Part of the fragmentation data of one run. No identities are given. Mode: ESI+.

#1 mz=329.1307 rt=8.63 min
strong (>30%): 329.134
medium (5-30%): 311.124 267.983 81.070
weak (<5%): 297.198

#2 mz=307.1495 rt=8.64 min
strong (>30%): 289.143
medium (5-30%): 271.132 175.039
weak (<5%): 187.039 189.056

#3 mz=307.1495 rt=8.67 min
strong (>30%): 289.143
medium (5-30%): 271.132 175.039 187.039
weak (<5%): 189.056

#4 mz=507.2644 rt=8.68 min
strong (>30%): 507.268
medium (5-30%): 217.158 70.063 171.075 90.977 359.184 151.069 313.191 133.099 149.097 195.114 448.292
weak (<5%): 95.010 490.476 201.034 217.199

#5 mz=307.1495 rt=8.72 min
strong (>30%): 289.143
medium (5-30%): 175.038 271.132
weak (<5%): 187.038 189.055

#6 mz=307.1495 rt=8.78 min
strong (>30%): 289.143
medium (5-30%): 271.133 175.039
weak (<5%): 187.038 189.055 215.071

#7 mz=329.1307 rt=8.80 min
strong (>30%): 311.125 155.125 121.026
medium (5-30%): 140.068 127.093 159.116 97.100 199.111
weak (<5%): 256.167

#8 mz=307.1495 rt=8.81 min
strong (>30%): 289.143
medium (5-30%): 271.133 175.038
weak (<5%): 187.038 261.148 189.053

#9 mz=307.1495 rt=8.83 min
strong (>30%): 289.143
medium (5-30%): 175.039 271.132
weak (<5%): 187.037 189.052

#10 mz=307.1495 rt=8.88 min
strong (>30%): 289.143
medium (5-30%): 175.039 271.132
weak (<5%): 187.039 189.055 191.032

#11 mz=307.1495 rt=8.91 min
strong (>30%): 289.143
medium (5-30%): 271.132 175.039 187.038
weak (<5%): 189.055 201.053 215.070

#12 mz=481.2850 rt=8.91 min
strong (>30%): 355.224
medium (5-30%): 356.229 323.090 433.941
weak (<5%): 315.120

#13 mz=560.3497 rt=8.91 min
strong (>30%): 560.355 427.319 134.044 409.305
medium (5-30%): 401.306 102.091 381.314 393.312 69.068 343.264 542.343 67.053 285.186 526.353 60.044 428.315 109.100 333.235 312.232
weak (<5%): 83.083 147.114 303.230 85.099 427.757 161.094 137.129 143.069 317.210

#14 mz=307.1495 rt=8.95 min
strong (>30%): 289.143
medium (5-30%): 271.133 175.039
weak (<5%): 187.039 201.054 261.148

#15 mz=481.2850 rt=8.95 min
strong (>30%): 355.225
medium (5-30%): 481.287 325.213 149.059 361.073 79.053
weak (<5%): 169.011 252.265

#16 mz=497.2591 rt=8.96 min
strong (>30%): 497.265
medium (5-30%): 186.223 408.422 237.112
weak (<5%): 212.151 371.291

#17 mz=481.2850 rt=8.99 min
strong (>30%): 355.225 481.287
medium (5-30%): 323.091 141.100 147.078

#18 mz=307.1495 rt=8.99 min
strong (>30%): 289.143
medium (5-30%): 175.039 271.132
weak (<5%): 187.039 189.053 261.148

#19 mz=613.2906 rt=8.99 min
strong (>30%): 301.143
medium (5-30%): 595.287 613.299 307.153 319.153 317.137 289.140
weak (<5%): 101.070 577.278 302.147 335.153 271.132 297.168

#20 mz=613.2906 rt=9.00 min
strong (>30%): 301.143 317.138 203.033 289.143
medium (5-30%): 261.147 186.220 299.126 177.016 135.044 217.048 187.149 175.037 559.268 55.055 245.080 107.048
weak (<5%): 161.025 201.056 201.016 273.145 187.039 449.156 249.114 199.040 283.133 81.070 271.132 149.059

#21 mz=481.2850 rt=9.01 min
strong (>30%): 355.223 69.068
medium (5-30%): 194.082 167.066 199.107 271.210 323.091
weak (<5%): 81.073

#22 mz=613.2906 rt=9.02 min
strong (>30%): 301.143 595.288
medium (5-30%): 307.151 289.144 317.136 319.151
weak (<5%): 577.280 186.220 57.071

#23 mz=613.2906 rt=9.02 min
strong (>30%): 301.143 203.034 289.144
medium (5-30%): 317.137 261.149 187.039 217.048 299.128 101.072
weak (<5%): 559.266 127.112 97.100 227.070 302.146 271.133 69.068 205.156 177.016 277.147 185.133 186.223 187.149 283.134 201.055 462.162 517.246 215.035

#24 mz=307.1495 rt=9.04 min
strong (>30%): 289.143
medium (5-30%): 271.132 175.038 187.039
weak (<5%): 201.048 189.054 215.070

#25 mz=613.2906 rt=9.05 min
strong (>30%): 301.142 595.290
medium (5-30%): 307.153 613.299 289.143 317.137 577.280 319.153 302.142 335.147
weak (<5%): 559.263 551.298 127.112 299.124 283.128 187.040 308.128 578.280 186.219 181.048 203.032

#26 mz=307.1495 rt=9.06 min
strong (>30%): 289.143
medium (5-30%): 271.133 175.038
weak (<5%): 189.054 187.039 55.053

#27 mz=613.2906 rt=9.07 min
strong (>30%): 301.143
medium (5-30%): 595.287 307.153 289.141 319.155 317.136 577.280
weak (<5%): 186.223 559.261 596.292 335.145 307.201 203.033

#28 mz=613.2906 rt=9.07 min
strong (>30%): 301.143 203.033 317.137
medium (5-30%): 289.143 261.147 217.049 187.038 299.126 302.146 559.271 163.036
weak (<5%): 57.069 199.036 283.134 259.130 175.039 181.050 127.110 187.144 277.141 273.146 215.030 135.044 188.047 109.100 307.147 131.086 449.156

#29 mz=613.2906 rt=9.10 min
strong (>30%): 301.143
medium (5-30%): 595.290 307.153 317.137 289.142 577.279 319.153
weak (<5%): 302.146 261.148 186.224 320.159 335.152

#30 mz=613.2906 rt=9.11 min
strong (>30%): 301.143 203.034 317.136 289.143
medium (5-30%): 261.148 217.048 109.100 559.271 231.064 299.126 187.036 107.048 189.055 229.047 107.084
weak (<5%): 302.146 175.039 215.034 227.071 243.067 277.147 151.038 186.219 161.059 57.069 97.099 283.128 205.156

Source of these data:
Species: Penicillium atrosanguineum
Acquired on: 6545 Q-TOF LC/MS
Preparation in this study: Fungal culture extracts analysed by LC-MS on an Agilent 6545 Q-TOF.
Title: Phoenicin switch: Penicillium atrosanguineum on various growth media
